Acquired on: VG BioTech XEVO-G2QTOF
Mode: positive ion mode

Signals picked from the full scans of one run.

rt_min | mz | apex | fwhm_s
5.30 | 608.249 | 7.3e2 | 1
5.30 | 776.359 | 5.1e2 | 1
5.30 | 590.261 | 7.0e2 | 1
5.31 | 186.956 | 3.2e2 | 3
5.31 | 609.288 | 5.7e2 | 1
5.32 | 509.187 | 3.9e2 | 1
5.32 | 583.235 | 4.7e2 | 1
5.33 | 469.260 | 3.3e2 | 1
5.33 | 531.208 | 4.5e2 | 3
5.33 | 568.239 | 6.4e2 | 1
5.33 | 265.157 | 4.7e2 | 1
5.33 | 531.199 | 4.2e2 | 2
5.33 | 452.249 | 4.0e2 | 2
5.33 | 169.979 | 3.7e2 | 2
5.34 | 155.106 | 3.3e2 | 4
5.34 | 381.136 | 7.1e2 | 2
5.34 | 608.273 | 5.0e2 | 1
5.34 | 527.187 | 6.9e2 | 1
5.34 | 433.242 | 4.6e2 | 2
5.35 | 265.161 | 4.3e2 | 1
5.35 | 469.255 | 3.5e2 | 1
5.35 | 937.520 | 3.1e2 | 2
5.35 | 381.135 | 6.0e2 | 1
5.35 | 551.232 | 5.3e2 | 1
5.35 | 527.194 | 4.4e2 | 3
5.35 | 549.214 | 7.4e2 | 1
5.35 | 485.261 | 3.7e2 | 1
5.35 | 938.513 | 3.5e2 | 1
5.35 | 158.003 | 3.2e2 | 1
5.35 | 552.243 | 3.1e2 | 1
5.35 | 565.200 | 5.1e2 | 1
5.36 | 342.153 | 3.9e2 | 1
5.36 | 397.139 | 3.4e2 | 1
5.36 | 1069.496 | 3.3e2 | 1
5.36 | 1069.458 | 3.4e2 | 1
5.36 | 608.300 | 3.6e2 | 1
5.36 | 549.202 | 4.4e2 | 2
5.36 | 1201.459 | 3.5e2 | 1
5.36 | 415.227 | 3.3e2 | 3
5.36 | 585.235 | 5.4e2 | 2
5.36 | 433.235 | 3.8e2 | 0
5.36 | 572.254 | 3.0e2 | 0
5.37 | 566.207 | 3.1e2 | 2
5.37 | 720.315 | 3.5e2 | 2
5.37 | 110.018 | 3.1e2 | 1
5.37 | 591.155 | 4.4e2 | 2
5.37 | 351.159 | 3.0e2 | 1
5.37 | 549.224 | 4.0e2 | 1
5.37 | 342.156 | 5.9e2 | 2
5.37 | 397.130 | 5.8e2 | 2
5.38 | 511.194 | 3.3e2 | 2
5.38 | 720.328 | 4.4e2 | 2
5.38 | 485.252 | 4.1e2 | 3
5.38 | 740.333 | 4.8e2 | 2
5.39 | 471.272 | 5.6e2 | 2
5.39 | 585.222 | 6.0e2 | 1
5.39 | 794.344 | 4.1e2 | 2
5.39 | 471.288 | 5.3e2 | 1
5.40 | 442.267 | 6.4e2 | 2
5.40 | 625.161 | 3.4e2 | 1
5.40 | 576.301 | 3.6e2 | 1
5.40 | 569.236 | 3.5e2 | 2
5.40 | 158.000 | 3.4e2 | 3
5.40 | 123.083 | 5.6e2 | 1
5.41 | 784.428 | 6.1e2 | 1
5.41 | 584.214 | 4.7e2 | 1
5.41 | 527.190 | 3.8e2 | 1
5.41 | 558.287 | 5.4e2 | 1
5.41 | 155.107 | 3.6e2 | 1
5.41 | 585.229 | 3.1e2 | 1
5.41 | 708.349 | 4.3e2 | 1
5.41 | 501.321 | 4.3e2 | 2
5.42 | 619.271 | 4.2e2 | 2
5.42 | 527.196 | 4.0e2 | 3
5.42 | 610.305 | 3.7e2 | 1
5.42 | 255.212 | 3.2e2 | 1
5.42 | 805.348 | 5.3e2 | 1
5.42 | 422.200 | 3.9e2 | 1
5.42 | 405.274 | 5.4e2 | 1
5.42 | 794.339 | 3.1e2 | 2
5.42 | 422.193 | 4.4e2 | 1
5.43 | 708.355 | 7.9e2 | 1
5.43 | 405.281 | 6.8e2 | 0
5.43 | 558.298 | 3.7e2 | 1
5.43 | 128.951 | 4.7e2 | 1
5.43 | 769.401 | 4.7e2 | 1
5.43 | 527.180 | 3.8e2 | 1
5.43 | 422.204 | 4.3e2 | 1
5.43 | 805.337 | 8.1e2 | 1
5.43 | 785.415 | 5.1e2 | 3
5.44 | 158.002 | 3.5e2 | 5
5.44 | 708.381 | 4.8e2 | 1
5.44 | 527.190 | 4.4e2 | 2
5.44 | 485.254 | 3.1e2 | 3
5.44 | 738.315 | 3.9e2 | 1
5.44 | 483.308 | 3.2e2 | 3
5.44 | 405.285 | 4.1e2 | 2
5.44 | 130.968 | 3.9e2 | 2
5.44 | 739.321 | 3.3e2 | 1
5.44 | 466.277 | 7.3e2 | 1
5.44 | 805.349 | 5.0e2 | 1
5.45 | 708.369 | 4.7e2 | 1
5.45 | 610.300 | 3.4e2 | 1
5.45 | 295.098 | 3.0e2 | 1
5.45 | 551.245 | 3.4e2 | 1
5.45 | 155.107 | 4.0e2 | 1
5.45 | 127.038 | 3.1e2 | 1
5.45 | 467.266 | 6.1e2 | 2
5.45 | 805.321 | 3.8e2 | 1
5.46 | 768.393 | 4.7e2 | 1
5.46 | 494.305 | 4.7e2 | 1
5.46 | 137.132 | 7.3e2 | 3
5.46 | 295.103 | 6.9e2 | 1
5.46 | 494.293 | 6.2e2 | 2
5.46 | 309.010 | 4.7e2 | 1
5.47 | 408.263 | 4.8e2 | 1
5.47 | 153.125 | 3.3e2 | 1
5.47 | 130.966 | 3.4e2 | 2
5.47 | 366.023 | 5.6e2 | 2
5.47 | 423.283 | 3.1e2 | 1
5.47 | 127.039 | 4.1e2 | 1
5.47 | 488.199 | 3.5e2 | 1
5.48 | 534.214 | 5.5e2 | 1
5.48 | 441.303 | 4.9e2 | 1
5.48 | 534.231 | 4.6e2 | 1
5.48 | 552.238 | 3.8e2 | 1
5.48 | 569.231 | 3.5e2 | 1
5.49 | 467.274 | 3.7e2 | 1
5.49 | 594.289 | 3.0e2 | 1
5.49 | 548.206 | 4.3e2 | 1
5.49 | 471.272 | 4.2e2 | 2
5.49 | 267.175 | 3.3e2 | 0
5.49 | 311.202 | 6.9e2 | 1
5.49 | 406.202 | 5.8e2 | 2
5.49 | 487.201 | 4.3e2 | 2
5.49 | 285.183 | 3.4e2 | 1
5.49 | 391.158 | 5.1e2 | 1
5.49 | 435.253 | 8.2e2 | 3
5.49 | 283.207 | 6.4e2 | 3
5.50 | 409.168 | 8.1e2 | 3
5.50 | 293.189 | 3.0e2 | 2
5.50 | 365.145 | 6.7e2 | 1
5.50 | 560.312 | 3.9e2 | 1
5.50 | 283.203 | 4.5e2 | 2
5.51 | 569.237 | 3.4e2 | 1
5.51 | 548.204 | 8.4e2 | 5
5.51 | 435.257 | 6.4e2 | 2
5.51 | 311.200 | 4.5e2 | 2
5.52 | 574.276 | 4.5e2 | 1
5.52 | 391.155 | 3.3e2 | 1
5.52 | 110.020 | 4.8e2 | 7
5.53 | 574.285 | 5.3e2 | 1
5.53 | 381.137 | 3.8e2 | 2
5.53 | 551.217 | 3.7e2 | 1
5.53 | 533.214 | 5.0e2 | 1
5.54 | 548.196 | 5.7e2 | 2
5.54 | 431.214 | 4.5e2 | 1
5.54 | 468.239 | 4.5e2 | 1
5.54 | 397.121 | 3.6e2 | 1
5.54 | 529.190 | 4.2e2 | 1
5.54 | 112.018 | 3.5e2 | 1
5.55 | 431.228 | 4.4e2 | 1
5.55 | 618.269 | 6.2e2 | 1
5.55 | 567.219 | 6.1e2 | 2
5.55 | 529.199 | 4.9e2 | 1
5.55 | 487.266 | 5.2e2 | 1
5.55 | 451.254 | 6.2e2 | 1
5.55 | 317.178 | 4.4e2 | 1
5.55 | 1187.469 | 3.9e2 | 1
5.55 | 469.256 | 6.3e2 | 2
5.55 | 171.101 | 3.1e2 | 2
5.56 | 549.207 | 8.2e2 | 1
5.56 | 451.247 | 7.7e2 | 2
5.56 | 639.194 | 5.6e2 | 1
5.56 | 618.245 | 4.9e2 | 2
5.56 | 625.166 | 6.5e2 | 1
5.56 | 487.257 | 5.4e2 | 1
5.56 | 1185.485 | 3.6e2 | 1
5.56 | 1105.476 | 3.5e2 | 1
5.56 | 640.190 | 3.8e2 | 1
5.56 | 681.191 | 3.7e2 | 1
5.56 | 545.205 | 3.2e2 | 2
5.56 | 398.133 | 3.2e2 | 3
5.56 | 1086.465 | 7.0e2 | 1
5.56 | 1205.468 | 6.8e2 | 1
5.57 | 549.222 | 5.2e2 | 1
5.57 | 1087.484 | 5.2e2 | 2
5.57 | 529.183 | 5.4e2 | 2
5.57 | 469.272 | 3.1e2 | 1
5.57 | 1185.473 | 4.7e2 | 2
5.57 | 1105.511 | 4.6e2 | 1
5.57 | 1202.963 | 3.5e2 | 1
5.57 | 1153.465 | 3.2e2 | 1
5.57 | 1185.426 | 3.0e2 | 1
5.57 | 505.269 | 6.3e2 | 3
5.57 | 1161.474 | 3.7e2 | 1
5.57 | 1192.449 | 4.3e2 | 2
5.57 | 95.086 | 3.8e2 | 1
5.58 | 124.083 | 6.0e2 | 4
5.58 | 1205.434 | 5.4e2 | 2
5.58 | 625.157 | 5.1e2 | 1
5.58 | 1067.468 | 6.6e2 | 1
5.58 | 151.075 | 5.6e2 | 4
5.58 | 487.263 | 6.6e2 | 1
5.58 | 1201.957 | 5.6e2 | 3
5.58 | 530.193 | 4.2e2 | 1
5.58 | 1087.507 | 4.1e2 | 1
5.58 | 450.234 | 7.2e2 | 1
5.58 | 1184.432 | 6.5e2 | 2
5.58 | 1161.990 | 4.7e2 | 1
5.58 | 1192.968 | 4.0e2 | 1
5.58 | 469.250 | 3.9e2 | 1
5.58 | 1067.448 | 3.4e2 | 1
5.58 | 1123.483 | 6.6e2 | 1
5.58 | 398.140 | 3.4e2 | 2
5.59 | 618.260 | 7.8e2 | 3
5.59 | 1152.974 | 4.1e2 | 1
5.59 | 1122.539 | 7.5e2 | 1
5.59 | 107.085 | 7.4e2 | 3
5.59 | 529.190 | 6.2e2 | 2
5.59 | 1193.446 | 4.8e2 | 1
5.59 | 487.268 | 4.7e2 | 1
5.59 | 1105.477 | 4.2e2 | 1
5.59 | 639.202 | 3.4e2 | 1
5.59 | 95.086 | 3.0e2 | 2
5.59 | 487.257 | 5.4e2 | 2
5.59 | 1123.504 | 8.2e2 | 1
5.59 | 1087.490 | 3.8e2 | 1
5.60 | 1085.448 | 4.8e2 | 1
5.60 | 398.133 | 4.7e2 | 2
5.60 | 619.263 | 3.5e2 | 3
5.60 | 109.064 | 3.0e2 | 2
5.60 | 1184.444 | 5.2e2 | 1
5.60 | 548.326 | 3.2e2 | 1
5.60 | 646.283 | 3.5e2 | 1
5.60 | 1103.525 | 3.3e2 | 1
5.60 | 1085.497 | 6.9e2 | 2
5.60 | 639.181 | 6.2e2 | 2
5.60 | 586.220 | 4.6e2 | 1
5.60 | 505.281 | 4.1e2 | 1
5.60 | 171.100 | 3.4e2 | 1
5.61 | 639.188 | 6.4e2 | 2
5.61 | 450.238 | 5.2e2 | 1
5.62 | 1121.476 | 5.0e2 | 1
5.62 | 586.230 | 4.7e2 | 1
5.62 | 171.096 | 3.1e2 | 1
5.63 | 547.210 | 5.6e2 | 1
5.63 | 566.221 | 4.7e2 | 1
5.63 | 171.091 | 4.3e2 | 2
5.63 | 431.229 | 3.5e2 | 1
5.63 | 397.129 | 5.8e2 | 1
5.64 | 574.283 | 4.3e2 | 1
5.64 | 565.228 | 3.1e2 | 1
5.64 | 547.201 | 5.4e2 | 0
5.64 | 130.967 | 3.5e2 | 2
5.65 | 405.278 | 7.1e2 | 3
5.65 | 130.965 | 3.2e2 | 3
5.66 | 483.309 | 6.8e2 | 2
5.66 | 188.201 | 3.8e2 | 1
5.66 | 441.299 | 4.3e2 | 3
5.67 | 576.304 | 3.4e2 | 2
5.67 | 423.285 | 6.5e2 | 1
5.67 | 485.264 | 3.2e2 | 1
5.67 | 406.203 | 4.1e2 | 2
5.67 | 205.068 | 3.5e2 | 1
5.68 | 584.234 | 3.3e2 | 1
5.68 | 443.314 | 3.1e2 | 1
5.68 | 130.967 | 3.9e2 | 4
5.68 | 149.931 | 3.3e2 | 0
5.68 | 139.110 | 3.4e2 | 1
5.68 | 594.305 | 7.8e2 | 2
5.68 | 423.292 | 5.2e2 | 1
5.68 | 576.296 | 3.6e2 | 1
5.68 | 128.953 | 3.1e2 | 2
5.69 | 722.359 | 3.7e2 | 1
5.69 | 169.976 | 4.0e2 | 3
5.69 | 158.003 | 3.9e2 | 7
5.70 | 535.244 | 3.7e2 | 2
5.70 | 551.232 | 3.3e2 | 1
5.70 | 486.258 | 3.3e2 | 4
5.70 | 509.182 | 3.8e2 | 1
5.71 | 721.348 | 5.3e2 | 1
5.71 | 548.320 | 3.1e2 | 2
5.71 | 520.293 | 4.2e2 | 2
5.71 | 441.305 | 5.7e2 | 2
5.71 | 509.173 | 3.8e2 | 2
5.71 | 535.237 | 6.6e2 | 2
5.71 | 423.293 | 4.6e2 | 3
5.71 | 594.312 | 3.6e2 | 0
5.71 | 170.094 | 3.2e2 | 1
5.72 | 423.284 | 3.6e2 | 2
5.72 | 451.247 | 6.0e2 | 2
5.72 | 110.020 | 4.9e2 | 4
5.72 | 602.305 | 4.1e2 | 3
5.74 | 170.089 | 7.0e2 | 4
5.74 | 169.976 | 3.9e2 | 2
5.74 | 470.275 | 3.8e2 | 0
5.75 | 485.248 | 3.5e2 | 1
5.75 | 381.135 | 3.0e2 | 1
5.75 | 433.238 | 5.0e2 | 3
5.75 | 531.207 | 4.5e2 | 3
5.75 | 451.252 | 5.9e2 | 3
5.75 | 283.168 | 4.3e2 | 2
5.75 | 123.080 | 7.9e2 | 4
5.76 | 470.259 | 6.7e2 | 1
5.76 | 470.266 | 5.1e2 | 1
5.76 | 568.221 | 3.4e2 | 1
5.76 | 567.208 | 3.2e2 | 1
5.77 | 186.959 | 3.2e2 | 3
5.77 | 590.283 | 3.6e2 | 2
5.77 | 112.018 | 7.4e2 | 9
5.77 | 128.951 | 3.8e2 | 4
5.78 | 169.978 | 3.3e2 | 5
5.78 | 110.020 | 4.1e2 | 2
5.79 | 533.225 | 3.2e2 | 1
5.79 | 169.974 | 4.0e2 | 1
5.79 | 158.003 | 3.1e2 | 1
5.81 | 171.102 | 6.4e2 | 1
5.81 | 623.195 | 4.4e2 | 1
5.81 | 283.167 | 3.4e2 | 1
5.81 | 1053.474 | 3.4e2 | 0
5.81 | 487.277 | 5.5e2 | 1
5.81 | 533.221 | 5.4e2 | 2
5.81 | 124.082 | 3.5e2 | 1
5.81 | 551.217 | 3.3e2 | 1
5.81 | 470.275 | 3.0e2 | 1
5.81 | 603.266 | 4.6e2 | 0
5.82 | 1152.482 | 5.1e2 | 1
5.82 | 630.305 | 4.5e2 | 1
5.82 | 570.237 | 7.5e2 | 1
5.83 | 623.187 | 6.3e2 | 2
5.83 | 630.296 | 4.7e2 | 2
5.83 | 1154.442 | 3.5e2 | 1
5.83 | 513.198 | 6.4e2 | 1
5.83 | 567.166 | 3.7e2 | 1
5.83 | 416.230 | 3.3e2 | 1
5.83 | 532.333 | 3.3e2 | 3
5.83 | 1092.536 | 4.5e2 | 1
5.83 | 1092.513 | 6.0e2 | 1
5.83 | 434.230 | 5.0e2 | 1
5.83 | 974.554 | 4.0e2 | 1
5.84 | 125.060 | 5.3e2 | 1
5.84 | 955.517 | 5.5e2 | 2
5.84 | 124.084 | 7.8e2 | 6
5.84 | 416.237 | 5.7e2 | 2
5.84 | 1037.492 | 5.5e2 | 1
5.84 | 513.206 | 4.4e2 | 3
5.84 | 504.287 | 4.2e2 | 1
5.84 | 974.531 | 3.6e2 | 1
5.84 | 991.530 | 3.6e2 | 2
5.84 | 319.191 | 4.6e2 | 1
5.84 | 1405.096 | 3.6e2 | 1
5.84 | 302.182 | 3.4e2 | 1
5.84 | 1116.427 | 3.3e2 | 2
5.84 | 1173.439 | 7.0e2 | 1
5.84 | 1173.503 | 4.9e2 | 2
5.84 | 109.064 | 3.6e2 | 4
5.84 | 1412.613 | 3.4e2 | 1
5.85 | 1153.433 | 8.2e2 | 1
5.85 | 1019.480 | 4.5e2 | 2
5.85 | 534.202 | 3.3e2 | 2
5.85 | 1161.454 | 3.2e2 | 1
5.85 | 471.269 | 4.4e2 | 1
5.85 | 1098.430 | 3.9e2 | 2
5.85 | 1453.560 | 3.3e2 | 1
5.85 | 919.488 | 3.1e2 | 1
5.85 | 1414.111 | 3.5e2 | 2
5.86 | 937.512 | 8.2e2 | 3
5.86 | 955.501 | 6.0e2 | 1
5.86 | 95.085 | 5.3e2 | 5
5.86 | 974.540 | 5.0e2 | 2
5.86 | 1404.102 | 4.6e2 | 3
5.86 | 397.211 | 3.3e2 | 2
5.86 | 973.515 | 7.0e2 | 1
5.86 | 1097.436 | 5.9e2 | 2
5.86 | 1413.606 | 4.5e2 | 3
5.86 | 603.267 | 3.9e2 | 1
5.86 | 1097.419 | 6.1e2 | 4
5.86 | 1116.439 | 5.6e2 | 2
5.86 | 1462.069 | 4.0e2 | 1
5.86 | 471.262 | 5.6e2 | 1
5.86 | 919.504 | 5.1e2 | 2
5.86 | 1056.513 | 3.8e2 | 1
5.86 | 1161.474 | 3.2e2 | 3
5.86 | 1115.422 | 6.4e2 | 4
5.86 | 1074.489 | 5.6e2 | 1
5.86 | 999.457 | 5.3e2 | 2
5.86 | 1037.453 | 4.4e2 | 2
5.86 | 624.190 | 3.5e2 | 2
5.87 | 630.299 | 5.8e2 | 2
5.87 | 1136.458 | 3.9e2 | 1
5.87 | 284.171 | 5.3e2 | 2
5.87 | 1160.455 | 3.9e2 | 1
5.87 | 1161.441 | 3.1e2 | 1
5.87 | 1154.464 | 5.6e2 | 1
5.87 | 1170.955 | 5.3e2 | 2
5.87 | 623.184 | 4.8e2 | 1
5.87 | 1462.557 | 3.9e2 | 1
5.87 | 1121.505 | 3.4e2 | 1
5.87 | 630.288 | 5.4e2 | 1
